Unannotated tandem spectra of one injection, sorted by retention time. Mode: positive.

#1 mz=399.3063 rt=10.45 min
m/z | RelativeIntensity
---: | ---:
129.9858 | 26
379.3024 | 28
396.4540 | 33
397.2901 | 51
397.3247 | 54
397.4589 | 22
399.3052 | 1000

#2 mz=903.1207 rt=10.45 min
m/z | RelativeIntensity
---: | ---:
99.0796 | 8
117.0894 | 7
157.1209 | 8
175.1305 | 7
447.2924 | 15
505.3312 | 8
563.3682 | 14
621.4156 | 10
622.4196 | 8
679.4621 | 14
737.4954 | 9
900.5992 | 7
901.6082 | 102
903.1199 | 1000

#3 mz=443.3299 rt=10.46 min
m/z | RelativeIntensity
---: | ---:
179.0651 | 30
259.0308 | 21
315.0930 | 45
333.1024 | 36
389.1653 | 36
441.3011 | 27
443.3305 | 1000

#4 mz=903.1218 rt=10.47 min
m/z | RelativeIntensity
---: | ---:
175.1311 | 8
186.1196 | 6
389.2461 | 10
447.2874 | 8
505.3307 | 10
563.3688 | 11
621.4153 | 16
679.4597 | 13
699.4873 | 7
737.4942 | 11
795.5363 | 7
901.6118 | 63
903.1218 | 1000

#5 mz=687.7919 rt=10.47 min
m/z | RelativeIntensity
---: | ---:
389.2538 | 33
401.2277 | 238
402.2288 | 73
413.2625 | 33
627.4275 | 35
671.9318 | 34
684.4695 | 39
684.5139 | 38
685.4320 | 212
685.4983 | 213
685.6818 | 297
685.9357 | 210
686.1843 | 107
687.7956 | 1000

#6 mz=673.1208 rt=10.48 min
m/z | RelativeIntensity
---: | ---:
201.1611 | 63
389.2447 | 36
401.2284 | 47
414.2973 | 152
415.3040 | 45
669.5211 | 340
669.9680 | 49
670.5278 | 339
670.6205 | 48
670.9416 | 36
671.4335 | 378
671.4861 | 167
671.5205 | 160
673.1172 | 1000

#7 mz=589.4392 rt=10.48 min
m/z | RelativeIntensity
---: | ---:
142.9382 | 40
164.9221 | 60
275.1262 | 38
277.1371 | 30
333.2000 | 33
558.0110 | 23
586.4713 | 38
586.5098 | 41
587.4204 | 108
587.5371 | 41
589.4393 | 1000

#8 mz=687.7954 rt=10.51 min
m/z | RelativeIntensity
---: | ---:
158.0805 | 93
201.1625 | 53
215.1755 | 77
229.1558 | 74
243.1713 | 54
243.2082 | 70
321.2564 | 128
339.2674 | 316
340.2695 | 64
401.2259 | 112
414.2971 | 1000
415.3010 | 228
685.4923 | 90
687.7940 | 205

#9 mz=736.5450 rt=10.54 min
m/z | RelativeIntensity
---: | ---:
117.0896 | 22
215.1443 | 22
409.2693 | 25
438.2828 | 55
447.2893 | 35
454.2892 | 22
467.3075 | 35
467.8046 | 23
496.8231 | 25
525.3504 | 23
554.3727 | 23
733.5117 | 195
734.5139 | 79
736.5443 | 1000

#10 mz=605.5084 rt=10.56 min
m/z | RelativeIntensity
---: | ---:
321.2382 | 111
323.2538 | 303
324.2575 | 77
389.2489 | 104
409.2619 | 105
438.7849 | 74
447.2890 | 88
467.3080 | 75
505.3322 | 76
525.3520 | 78
602.4752 | 80
603.4314 | 230
603.4907 | 223
605.5049 | 1000

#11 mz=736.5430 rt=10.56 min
m/z | RelativeIntensity
---: | ---:
380.2372 | 23
447.2879 | 19
454.2893 | 51
476.2690 | 24
496.3310 | 20
525.3545 | 22
554.3721 | 18
661.5101 | 29
732.5052 | 29
733.2012 | 31
733.5153 | 195
733.7075 | 23
734.5120 | 86
736.5446 | 1000

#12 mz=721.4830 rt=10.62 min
m/z | RelativeIntensity
---: | ---:
594.4475 | 82
673.4753 | 110
674.4785 | 67
675.4894 | 57
707.9648 | 36
708.4581 | 34
718.9654 | 155
719.2166 | 234
719.3857 | 36
719.4707 | 178
719.5257 | 95
719.7220 | 113
719.9712 | 66
721.4828 | 1000

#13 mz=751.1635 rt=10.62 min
m/z | RelativeIntensity
---: | ---:
117.0901 | 40
681.4943 | 27
683.5160 | 55
701.4976 | 42
702.5133 | 28
707.9725 | 27
737.4930 | 20
747.5051 | 21
747.5500 | 24
748.4897 | 37
748.7280 | 31
749.4642 | 53
749.5076 | 55
751.1682 | 1000

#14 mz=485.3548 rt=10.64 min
m/z | RelativeIntensity
---: | ---:
104.9914 | 101
119.0069 | 893
411.3238 | 108
482.2674 | 68
483.4196 | 114
485.3562 | 1000

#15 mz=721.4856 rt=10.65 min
m/z | RelativeIntensity
---: | ---:
447.2862 | 23
594.4454 | 67
673.4733 | 79
674.4810 | 56
686.2035 | 28
718.4661 | 25
718.5455 | 26
718.9615 | 91
719.2166 | 145
719.4724 | 152
719.5222 | 72
719.7162 | 116
719.9688 | 42
721.4825 | 1000

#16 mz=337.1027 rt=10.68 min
m/z | RelativeIntensity
---: | ---:
335.1844 | 102
337.1021 | 1000

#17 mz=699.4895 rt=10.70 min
m/z | RelativeIntensity
---: | ---:
311.2929 | 29
325.2114 | 26
345.2340 | 27
417.2356 | 26
419.2507 | 228
420.2551 | 52
696.9565 | 174
697.2039 | 232
697.3670 | 36
697.4567 | 222
697.5587 | 26
697.7030 | 92
697.9564 | 52
699.4890 | 1000

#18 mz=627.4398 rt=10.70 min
m/z | RelativeIntensity
---: | ---:
117.0915 | 57
317.1708 | 792
318.1732 | 133
389.2484 | 146
438.2901 | 87
438.7887 | 61
447.2888 | 169
467.3055 | 64
496.3271 | 77
505.3346 | 94
563.3750 | 134
621.4131 | 77
624.0329 | 79
625.4987 | 1000

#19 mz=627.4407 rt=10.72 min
m/z | RelativeIntensity
---: | ---:
317.1701 | 445
318.1749 | 69
389.2496 | 71
409.2684 | 56
438.7874 | 53
447.2862 | 65
496.3340 | 55
505.3368 | 62
563.3784 | 67
621.4173 | 74
623.9035 | 51
624.0291 | 114
625.4247 | 66
625.4983 | 1000

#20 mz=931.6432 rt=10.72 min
m/z | RelativeIntensity
---: | ---:
117.0916 | 11
157.1209 | 7
175.1306 | 13
389.2516 | 9
447.2893 | 12
505.3310 | 7
563.3715 | 10
621.4153 | 10
679.4583 | 9
737.4926 | 13
738.4956 | 7
795.5396 | 7
853.5801 | 9
931.6434 | 1000

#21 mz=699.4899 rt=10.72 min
m/z | RelativeIntensity
---: | ---:
325.2092 | 42
341.2799 | 22
401.2368 | 22
414.3021 | 32
416.3141 | 42
419.2516 | 252
420.2521 | 56
696.9527 | 32
697.2057 | 50
697.4545 | 62
697.5505 | 23
697.7043 | 21
697.9641 | 21
699.4908 | 1000

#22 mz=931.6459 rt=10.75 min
m/z | RelativeIntensity
---: | ---:
117.0885 | 5
157.1226 | 6
175.1310 | 7
186.1217 | 7
389.2447 | 5
447.2913 | 5
563.3747 | 11
621.4144 | 5
737.5075 | 7
796.5406 | 6
853.5917 | 6
931.6434 | 1000

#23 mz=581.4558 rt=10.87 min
m/z | RelativeIntensity
---: | ---:
142.9373 | 848
164.9187 | 605
195.0886 | 566
252.2662 | 452
270.2799 | 434
272.2592 | 309
325.2109 | 1000
326.2149 | 306
353.2628 | 258
524.5032 | 293
564.5348 | 335
566.5463 | 551
579.4509 | 297
579.4962 | 491

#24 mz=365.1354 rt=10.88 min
m/z | RelativeIntensity
---: | ---:
90.9760 | 91
158.9640 | 158
161.0175 | 28
226.9524 | 40
243.0990 | 37
363.2160 | 44
365.1339 | 1000

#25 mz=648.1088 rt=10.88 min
m/z | RelativeIntensity
---: | ---:
117.0902 | 11
337.1024 | 28
338.1064 | 12
380.2460 | 10
389.2494 | 15
409.7646 | 10
438.2899 | 18
467.3109 | 11
505.3342 | 12
563.3730 | 15
628.7640 | 14
645.4783 | 12
645.5112 | 14
648.1071 | 1000

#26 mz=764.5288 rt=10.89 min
m/z | RelativeIntensity
---: | ---:
409.2660 | 13
419.2516 | 14
438.2897 | 20
447.2899 | 18
467.3099 | 32
699.4954 | 47
700.4946 | 18
701.5068 | 18
737.5004 | 12
740.8345 | 44
741.1645 | 38
741.5007 | 28
761.5558 | 15
764.5261 | 1000

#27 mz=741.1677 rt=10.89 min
m/z | RelativeIntensity
---: | ---:
117.0896 | 22
673.4781 | 46
674.4797 | 24
699.4957 | 65
700.4924 | 28
722.4760 | 27
722.7249 | 19
722.9834 | 46
723.2249 | 20
738.4860 | 23
738.5605 | 88
739.5180 | 39
739.5695 | 58
741.1678 | 1000

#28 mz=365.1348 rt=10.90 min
m/z | RelativeIntensity
---: | ---:
90.9756 | 151
105.0314 | 48
158.9625 | 148
226.9517 | 31
243.0963 | 105
363.2066 | 36
365.1349 | 1000

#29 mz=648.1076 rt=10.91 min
m/z | RelativeIntensity
---: | ---:
337.1049 | 28
380.2468 | 9
389.2458 | 8
409.2652 | 10
438.2910 | 9
447.2928 | 10
467.3112 | 11
496.3299 | 9
505.3372 | 7
563.3729 | 8
629.0991 | 6
645.4842 | 10
646.5241 | 6
648.1078 | 1000

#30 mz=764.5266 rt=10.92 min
m/z | RelativeIntensity
---: | ---:
409.2649 | 13
438.2889 | 15
447.2916 | 12
467.3104 | 21
496.3359 | 13
525.3489 | 14
679.4495 | 13
699.4879 | 20
701.5050 | 20
740.8337 | 44
741.1644 | 35
741.5001 | 30
761.5505 | 20
764.5278 | 1000

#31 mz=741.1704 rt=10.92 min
m/z | RelativeIntensity
---: | ---:
186.1231 | 16
675.4894 | 49
676.5057 | 18
699.4952 | 33
722.4692 | 36
722.7247 | 26
737.4867 | 44
737.7303 | 26
737.9886 | 23
738.4853 | 31
738.5659 | 84
739.5031 | 25
739.5617 | 59
741.1673 | 1000

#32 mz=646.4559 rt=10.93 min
m/z | RelativeIntensity
---: | ---:
317.1713 | 1000
331.2101 | 342
337.1032 | 634
380.2457 | 355
389.2496 | 403
438.2863 | 393
447.2949 | 604
467.3082 | 522
496.3293 | 366
505.3357 | 404
563.3765 | 374
621.4175 | 333
643.4907 | 692
644.4943 | 406

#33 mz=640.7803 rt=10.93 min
m/z | RelativeIntensity
---: | ---:
317.1735 | 474
380.2473 | 505
389.2468 | 348
409.2663 | 319
409.7661 | 285
438.2855 | 476
438.7906 | 257
447.2918 | 451
467.3105 | 311
496.3325 | 319
638.0924 | 580
638.1561 | 283
638.4259 | 1000
638.7628 | 500

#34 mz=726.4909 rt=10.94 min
m/z | RelativeIntensity
---: | ---:
689.7050 | 22
689.9596 | 37
711.4583 | 23
711.7083 | 40
711.9609 | 43
722.7262 | 46
722.9764 | 115
723.2279 | 105
723.4776 | 65
723.5700 | 21
723.9807 | 38
724.2458 | 59
724.4978 | 71
726.4908 | 1000

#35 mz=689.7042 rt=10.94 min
m/z | RelativeIntensity
---: | ---:
403.2380 | 56
648.1089 | 77
648.4408 | 68
667.4553 | 64
685.9478 | 51
686.1972 | 119
686.4468 | 80
686.5344 | 66
686.7912 | 81
687.1180 | 77
687.1835 | 81
687.4576 | 127
687.7914 | 67
689.7034 | 1000

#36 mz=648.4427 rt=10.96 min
m/z | RelativeIntensity
---: | ---:
337.1048 | 16
380.2480 | 6
389.2528 | 7
409.2684 | 8
438.2903 | 7
447.2916 | 8
467.3075 | 7
505.3317 | 5
563.3754 | 6
621.4199 | 6
645.4257 | 5
648.4424 | 1000

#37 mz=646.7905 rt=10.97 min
m/z | RelativeIntensity
---: | ---:
317.1714 | 878
331.2086 | 363
337.1029 | 1000
389.2496 | 692
409.2642 | 769
438.2866 | 531
447.2902 | 718
467.3073 | 607
496.3314 | 383
505.3315 | 600
525.3497 | 490
563.3741 | 505
621.4176 | 663
643.4922 | 432

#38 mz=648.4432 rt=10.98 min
m/z | RelativeIntensity
---: | ---:
337.1050 | 11
389.2519 | 7
409.2647 | 6
438.2870 | 8
447.2922 | 9
467.3088 | 6
496.3306 | 5
505.3341 | 6
563.3762 | 7
621.4175 | 6
645.4316 | 6
645.6783 | 10
645.9328 | 8
648.4427 | 1000

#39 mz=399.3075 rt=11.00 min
m/z | RelativeIntensity
---: | ---:
90.9756 | 24
129.9883 | 54
187.1279 | 21
396.4578 | 89
397.4596 | 51
399.3083 | 1000

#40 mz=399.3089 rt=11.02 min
m/z | RelativeIntensity
---: | ---:
129.9863 | 33
261.1126 | 29
396.4517 | 70
397.2827 | 28
397.3288 | 28
399.3067 | 1000

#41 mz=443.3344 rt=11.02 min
m/z | RelativeIntensity
---: | ---:
179.0665 | 31
259.0357 | 23
315.0958 | 24
333.1089 | 33
389.1727 | 24
441.3247 | 36
443.3348 | 1000

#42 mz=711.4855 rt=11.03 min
m/z | RelativeIntensity
---: | ---:
226.9526 | 19
401.2291 | 66
409.2631 | 45
496.3341 | 20
533.3563 | 21
607.8975 | 21
648.4497 | 31
707.9628 | 71
708.2097 | 50
708.4892 | 95
709.5024 | 33
709.7465 | 23
711.4802 | 1000

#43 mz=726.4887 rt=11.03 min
m/z | RelativeIntensity
---: | ---:
447.2694 | 23
505.3315 | 32
711.4661 | 27
722.7338 | 35
722.9739 | 89
723.2288 | 75
723.4817 | 38
723.5656 | 45
723.7441 | 25
723.9764 | 26
724.0062 | 36
724.2449 | 41
724.5400 | 80
726.4908 | 1000

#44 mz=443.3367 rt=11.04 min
m/z | RelativeIntensity
---: | ---:
259.0323 | 33
315.0953 | 42
389.1728 | 48
441.3203 | 32
443.3345 | 1000

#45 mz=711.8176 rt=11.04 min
m/z | RelativeIntensity
---: | ---:
226.9516 | 19
401.2253 | 55
402.2362 | 21
505.3322 | 17
648.4468 | 45
691.4741 | 19
708.2340 | 23
708.4973 | 60
709.4608 | 29
709.5468 | 36
709.9654 | 21
711.8176 | 1000

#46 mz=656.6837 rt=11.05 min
m/z | RelativeIntensity
---: | ---:
315.1591 | 50
317.1721 | 296
318.1734 | 65
356.2897 | 59
653.0991 | 58
653.1821 | 129
653.3253 | 66
653.4329 | 86
653.5296 | 564
653.7796 | 67
653.9420 | 56
654.1170 | 43
654.5322 | 334
656.6840 | 1000

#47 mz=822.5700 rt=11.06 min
m/z | RelativeIntensity
---: | ---:
467.3082 | 17
496.3316 | 17
804.2097 | 23
804.5403 | 29
818.7803 | 32
818.8867 | 318
819.2192 | 512
819.5518 | 311
819.8916 | 164
820.2203 | 73
820.5549 | 42
820.7783 | 21
820.8735 | 45
822.5699 | 1000

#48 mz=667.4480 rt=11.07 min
m/z | RelativeIntensity
---: | ---:
226.9527 | 48
648.1083 | 499
648.4429 | 504
648.7758 | 269
649.1093 | 143
649.4427 | 40
663.4608 | 48
663.6862 | 54
664.1912 | 96
664.4727 | 172
665.4074 | 50
665.4689 | 85
665.5401 | 52
667.4479 | 1000

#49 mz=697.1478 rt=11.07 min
m/z | RelativeIntensity
---: | ---:
226.9550 | 52
339.2637 | 46
409.2620 | 42
414.2994 | 65
629.4519 | 114
630.4503 | 95
631.4636 | 111
648.4445 | 70
648.7895 | 45
678.4481 | 67
678.6902 | 42
695.2244 | 46
695.4728 | 72
697.1447 | 1000

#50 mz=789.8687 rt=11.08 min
m/z | RelativeIntensity
---: | ---:
157.1078 | 24
621.4072 | 18
764.1938 | 67
764.5297 | 108
764.8598 | 84
765.1965 | 50
765.5421 | 25
766.4783 | 15
785.5291 | 16
786.0482 | 41
786.5458 | 39
787.5494 | 27
787.5962 | 18
789.8677 | 1000

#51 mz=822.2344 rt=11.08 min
m/z | RelativeIntensity
---: | ---:
438.2852 | 36
764.5239 | 32
804.5368 | 45
818.2953 | 49
818.5446 | 63
818.7985 | 33
818.8874 | 349
819.2201 | 439
819.4767 | 30
819.5491 | 379
819.8881 | 228
820.2196 | 81
820.5621 | 38
822.2357 | 1000

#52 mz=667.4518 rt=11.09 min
m/z | RelativeIntensity
---: | ---:
226.9531 | 31
525.3566 | 29
648.1138 | 197
648.4470 | 200
648.7763 | 97
649.1158 | 54
649.4544 | 22
663.4645 | 36
663.9286 | 32
664.1818 | 47
664.4644 | 117
665.4618 | 71
665.5079 | 53
667.4529 | 1000

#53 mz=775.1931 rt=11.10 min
m/z | RelativeIntensity
---: | ---:
117.0913 | 25
313.1978 | 23
639.4860 | 22
737.4826 | 20
771.4799 | 28
771.7365 | 23
771.9748 | 16
772.4990 | 16
772.5294 | 17
772.9963 | 30
773.2480 | 55
773.4969 | 68
773.5552 | 41
775.1915 | 1000

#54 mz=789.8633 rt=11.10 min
m/z | RelativeIntensity
---: | ---:
226.9493 | 25
461.2729 | 17
505.3258 | 17
764.1929 | 80
764.5312 | 86
764.8685 | 90
765.2032 | 57
786.0501 | 32
786.5552 | 44
786.7848 | 17
786.9246 | 20
787.5777 | 34
788.2656 | 16
789.8690 | 1000

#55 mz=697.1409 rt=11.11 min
m/z | RelativeIntensity
---: | ---:
311.2969 | 51
414.2966 | 59
562.5208 | 64
629.4531 | 101
630.4583 | 69
631.4681 | 74
633.4905 | 54
648.1075 | 57
678.9595 | 55
693.4613 | 105
693.7121 | 81
693.9635 | 76
695.5652 | 99
697.1428 | 1000

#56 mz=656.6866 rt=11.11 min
m/z | RelativeIntensity
---: | ---:
317.1716 | 1000
318.1790 | 137
380.2464 | 71
408.2671 | 75
409.2692 | 97
447.2899 | 54
467.3126 | 59
505.3341 | 88
653.1808 | 109
653.3989 | 59
653.5327 | 724
654.4367 | 84
654.5357 | 373
656.6848 | 909

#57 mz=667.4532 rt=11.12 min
m/z | RelativeIntensity
---: | ---:
226.9531 | 11
438.2915 | 11
447.2933 | 17
496.3406 | 11
648.1090 | 107
648.4450 | 74
648.7785 | 41
649.1149 | 18
649.4529 | 11
663.9345 | 37
664.1793 | 31
664.4721 | 60
665.4615 | 21
667.4548 | 1000

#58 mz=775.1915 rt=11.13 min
m/z | RelativeIntensity
---: | ---:
186.1240 | 13
226.9478 | 17
380.2494 | 14
438.2952 | 16
454.2745 | 13
737.4914 | 18
771.5277 | 25
771.9946 | 15
772.5592 | 14
772.9926 | 17
773.1909 | 13
773.2476 | 30
773.5029 | 69
775.1925 | 1000

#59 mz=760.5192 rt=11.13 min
m/z | RelativeIntensity
---: | ---:
409.2659 | 59
438.2894 | 72
438.7897 | 34
447.2943 | 35
467.3087 | 57
496.3284 | 51
496.8376 | 33
525.8522 | 34
554.3741 | 43
583.3940 | 35
737.4952 | 33
758.0225 | 35
759.0014 | 112
760.5196 | 1000

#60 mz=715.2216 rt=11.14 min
m/z | RelativeIntensity
---: | ---:
401.2313 | 108
414.3008 | 189
711.4785 | 153
711.7156 | 133
711.8176 | 329
711.9692 | 160
712.1541 | 297
712.2214 | 85
712.4824 | 198
712.7096 | 50
712.8231 | 77
713.4686 | 77
713.5367 | 107
715.2233 | 1000

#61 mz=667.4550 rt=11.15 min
m/z | RelativeIntensity
---: | ---:
409.2612 | 10
447.2938 | 13
467.3157 | 10
505.3363 | 10
648.1095 | 41
648.4432 | 46
648.7794 | 16
649.1144 | 14
663.9346 | 19
664.1818 | 11
664.4720 | 26
665.4741 | 14
665.5443 | 12
667.4559 | 1000

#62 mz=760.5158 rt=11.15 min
m/z | RelativeIntensity
---: | ---:
380.2464 | 35
380.7514 | 26
409.2648 | 43
438.2898 | 45
438.7936 | 37
447.2923 | 34
467.3128 | 39
496.3332 | 34
496.8366 | 36
525.3523 | 56
554.3696 | 27
757.5124 | 29
759.0031 | 55
760.5181 | 1000

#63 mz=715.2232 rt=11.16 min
m/z | RelativeIntensity
---: | ---:
401.2316 | 85
414.2976 | 89
711.4775 | 100
711.7183 | 119
711.8204 | 232
711.9691 | 111
712.1591 | 172
712.4858 | 178
712.7070 | 47
712.9547 | 79
713.2001 | 61
713.4730 | 86
713.5307 | 121
715.2231 | 1000

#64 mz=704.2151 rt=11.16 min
m/z | RelativeIntensity
---: | ---:
226.9513 | 118
365.1364 | 55
417.2333 | 42
700.4820 | 36
700.7123 | 186
700.9675 | 142
701.2119 | 115
701.4684 | 99
701.5414 | 85
701.7054 | 62
701.9448 | 36
702.4509 | 53
702.5084 | 52
704.2167 | 1000

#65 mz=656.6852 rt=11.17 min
m/z | RelativeIntensity
---: | ---:
117.0891 | 61
317.1731 | 405
318.1770 | 73
380.2454 | 91
409.2636 | 56
409.7676 | 61
438.2851 | 126
466.2984 | 55
467.3080 | 106
505.3458 | 59
653.4327 | 67
653.5325 | 429
654.5328 | 263
656.6873 | 1000

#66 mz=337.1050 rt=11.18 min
m/z | RelativeIntensity
---: | ---:
335.1823 | 156
337.1045 | 1000

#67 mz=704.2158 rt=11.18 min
m/z | RelativeIntensity
---: | ---:
226.9508 | 90
365.1358 | 77
682.1321 | 81
682.4710 | 46
700.4596 | 68
700.7117 | 185
700.9661 | 141
701.2142 | 62
701.5132 | 220
701.6988 | 51
702.4581 | 50
702.5150 | 99
702.6990 | 44
704.2168 | 1000

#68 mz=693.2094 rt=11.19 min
m/z | RelativeIntensity
---: | ---:
667.1221 | 76
667.4603 | 543
667.7952 | 711
668.1274 | 380
668.4636 | 250
668.7904 | 72
689.4512 | 88
689.7054 | 363
689.9581 | 229
690.2117 | 130
690.4557 | 141
690.9435 | 76
691.4628 | 193
693.2084 | 1000

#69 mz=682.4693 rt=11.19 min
m/z | RelativeIntensity
---: | ---:
337.1051 | 84
365.1349 | 250
366.1369 | 85
667.4428 | 76
678.7014 | 99
678.9493 | 345
679.2021 | 208
679.4531 | 158
679.5447 | 85
679.7043 | 69
679.9461 | 58
680.1910 | 59
680.5453 | 75
682.4639 | 1000

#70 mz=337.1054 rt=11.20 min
m/z | RelativeIntensity
---: | ---:
335.1834 | 136
337.1057 | 1000

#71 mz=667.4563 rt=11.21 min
m/z | RelativeIntensity
---: | ---:
380.2450 | 6
389.2495 | 10
409.7690 | 8
438.2912 | 8
447.2950 | 8
467.3116 | 8
496.3318 | 7
505.3393 | 8
525.3561 | 6
621.4186 | 7
663.9335 | 8
664.1809 | 7
664.4721 | 12
667.4573 | 1000

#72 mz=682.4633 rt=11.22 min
m/z | RelativeIntensity
---: | ---:
337.1054 | 124
365.1371 | 317
366.1395 | 87
667.4460 | 52
678.6963 | 89
678.9510 | 285
679.2058 | 123
679.4523 | 119
679.5346 | 97
679.7017 | 49
680.1872 | 57
680.4442 | 59
680.5325 | 68
682.4607 | 1000

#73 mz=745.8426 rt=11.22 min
m/z | RelativeIntensity
---: | ---:
419.2534 | 86
675.4930 | 408
676.4999 | 156
677.5024 | 34
701.5091 | 394
702.5114 | 203
703.5082 | 29
725.9800 | 46
726.2328 | 59
726.7265 | 38
743.4828 | 49
743.9824 | 33
744.2356 | 47
745.8420 | 1000

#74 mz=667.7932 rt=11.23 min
m/z | RelativeIntensity
---: | ---:
353.2670 | 6
389.2478 | 11
409.2717 | 8
438.2898 | 7
447.2924 | 8
467.3062 | 8
496.3306 | 5
563.3730 | 6
621.4216 | 7
664.4666 | 6
667.7932 | 1000

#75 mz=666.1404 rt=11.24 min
m/z | RelativeIntensity
---: | ---:
409.2701 | 359
438.2872 | 346
447.2949 | 460
467.3083 | 264
467.8105 | 220
496.3313 | 376
505.3336 | 297
621.4215 | 213
663.4558 | 1000
663.5442 | 213
663.6849 | 852
663.9377 | 552
664.1827 | 401
664.4608 | 394

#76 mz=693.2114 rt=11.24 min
m/z | RelativeIntensity
---: | ---:
667.4572 | 847
667.7943 | 1000
668.1285 | 551
668.4636 | 248
668.7961 | 99
689.4520 | 45
689.7077 | 102
689.9526 | 67
690.2090 | 42
690.4524 | 55
690.6902 | 54
690.9506 | 53
691.4646 | 118
693.2129 | 910

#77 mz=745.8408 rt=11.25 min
m/z | RelativeIntensity
---: | ---:
419.2546 | 70
675.4965 | 368
676.5000 | 166
677.5017 | 40
701.5119 | 409
702.5147 | 163
703.5218 | 33
726.2230 | 35
726.4827 | 47
742.5416 | 27
743.4842 | 35
743.5527 | 47
744.2448 | 22
745.8432 | 1000

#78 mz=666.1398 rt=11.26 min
m/z | RelativeIntensity
---: | ---:
380.2498 | 204
389.2518 | 306
438.2896 | 268
447.2962 | 353
467.3113 | 227
496.3312 | 268
505.3355 | 182
621.4188 | 286
663.1801 | 226
663.4670 | 1000
663.6849 | 439
663.9417 | 410
664.1887 | 411
664.4452 | 316

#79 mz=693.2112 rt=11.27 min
m/z | RelativeIntensity
---: | ---:
667.4588 | 859
667.7938 | 1000
668.1284 | 663
668.4619 | 295
668.7979 | 141
669.1349 | 46
689.4488 | 32
689.7092 | 67
689.9590 | 36
690.4472 | 47
690.9399 | 35
691.1880 | 38
691.4598 | 104
693.2107 | 829

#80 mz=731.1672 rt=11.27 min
m/z | RelativeIntensity
---: | ---:
675.4924 | 33
693.4680 | 34
714.9706 | 40
715.2273 | 68
715.4777 | 56
715.7280 | 52
715.9877 | 38
727.7225 | 27
727.9809 | 30
728.9965 | 26
729.2198 | 32
729.4734 | 47
729.5236 | 32
731.1682 | 1000

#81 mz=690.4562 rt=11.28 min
m/z | RelativeIntensity
---: | ---:
667.4570 | 734
667.7934 | 1000
668.1292 | 619
668.4636 | 302
668.7988 | 124
670.9467 | 49
671.1942 | 104
671.4476 | 82
687.1414 | 62
687.4653 | 60
687.5558 | 136
688.4496 | 59
688.5582 | 78
688.9532 | 119

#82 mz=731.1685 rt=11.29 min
m/z | RelativeIntensity
---: | ---:
675.4931 | 23
686.4378 | 88
687.4472 | 89
714.4615 | 20
714.9736 | 26
715.2233 | 38
715.4791 | 47
715.7227 | 26
727.4631 | 24
727.5330 | 24
728.9848 | 29
729.2178 | 23
729.4869 | 74
731.1686 | 1000

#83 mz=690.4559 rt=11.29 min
m/z | RelativeIntensity
---: | ---:
667.4578 | 868
667.7937 | 1000
668.1285 | 583
668.4615 | 292
668.7960 | 115
671.1989 | 129
671.4460 | 72
686.8063 | 75
687.1368 | 87
687.4445 | 241
687.5500 | 124
688.4487 | 78
688.5585 | 110
688.9547 | 87

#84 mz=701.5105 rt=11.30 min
m/z | RelativeIntensity
---: | ---:
327.2261 | 43
419.2555 | 259
420.2573 | 95
667.7906 | 40
681.9542 | 118
682.1386 | 32
682.2062 | 203
682.4576 | 168
682.7153 | 57
698.5593 | 50
699.4846 | 49
699.5463 | 38
699.9602 | 116
701.5128 | 1000

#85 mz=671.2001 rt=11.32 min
m/z | RelativeIntensity
---: | ---:
667.4598 | 236
667.7944 | 1000
668.1288 | 839
668.4630 | 363
668.7982 | 146
669.1323 | 44
671.1974 | 42

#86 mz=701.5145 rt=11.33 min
m/z | RelativeIntensity
---: | ---:
226.9524 | 114
416.3134 | 75
419.2542 | 335
420.2637 | 83
633.4879 | 67
667.7968 | 107
681.9542 | 158
682.2048 | 387
682.4597 | 342
682.7074 | 195
682.9543 | 95
699.4733 | 48
699.9626 | 195
701.5120 | 1000

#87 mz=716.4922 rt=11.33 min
m/z | RelativeIntensity
---: | ---:
401.2309 | 57
667.4594 | 82
667.7940 | 141
668.1285 | 155
668.4661 | 41
675.4954 | 159
704.2191 | 65
713.5411 | 62
714.4686 | 51
714.5309 | 36
714.6664 | 51
714.7210 | 37
714.9747 | 437
716.4945 | 1000

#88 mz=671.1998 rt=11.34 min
m/z | RelativeIntensity
---: | ---:
667.4604 | 246
667.7954 | 1000
668.1296 | 872
668.4639 | 376
668.7988 | 125
669.1329 | 45
671.2025 | 48

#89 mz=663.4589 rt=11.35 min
m/z | RelativeIntensity
---: | ---:
389.2548 | 339
409.2710 | 439
438.2901 | 548
447.2951 | 443
467.3116 | 458
467.8133 | 311
495.2679 | 1000
496.2720 | 423
551.3314 | 815
552.3348 | 329
607.3926 | 581
660.1917 | 622
660.4445 | 620
663.4662 | 649

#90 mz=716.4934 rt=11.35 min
m/z | RelativeIntensity
---: | ---:
401.2310 | 81
460.2838 | 98
648.4227 | 41
667.4562 | 66
667.8016 | 114
668.1271 | 74
675.4937 | 65
703.9670 | 42
713.5936 | 63
714.4766 | 51
714.5310 | 47
714.7201 | 41
714.9756 | 321
716.4979 | 1000

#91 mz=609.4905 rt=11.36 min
m/z | RelativeIntensity
---: | ---:
280.2652 | 46
282.3165 | 30
325.2168 | 356
326.2202 | 92
327.2281 | 62
538.9827 | 29
606.4202 | 39
607.4105 | 34
607.4750 | 81
607.5418 | 50
609.4946 | 1000

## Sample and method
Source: Homo sapiens
Acquired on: impact
Study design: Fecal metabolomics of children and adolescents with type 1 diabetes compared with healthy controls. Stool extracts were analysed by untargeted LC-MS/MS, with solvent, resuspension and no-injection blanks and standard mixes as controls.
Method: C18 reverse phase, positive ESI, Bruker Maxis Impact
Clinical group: type 1 diabetes
Material: feces
Extract: methanol-water (1:1)
Dataset: SEED Grants - - Fecal
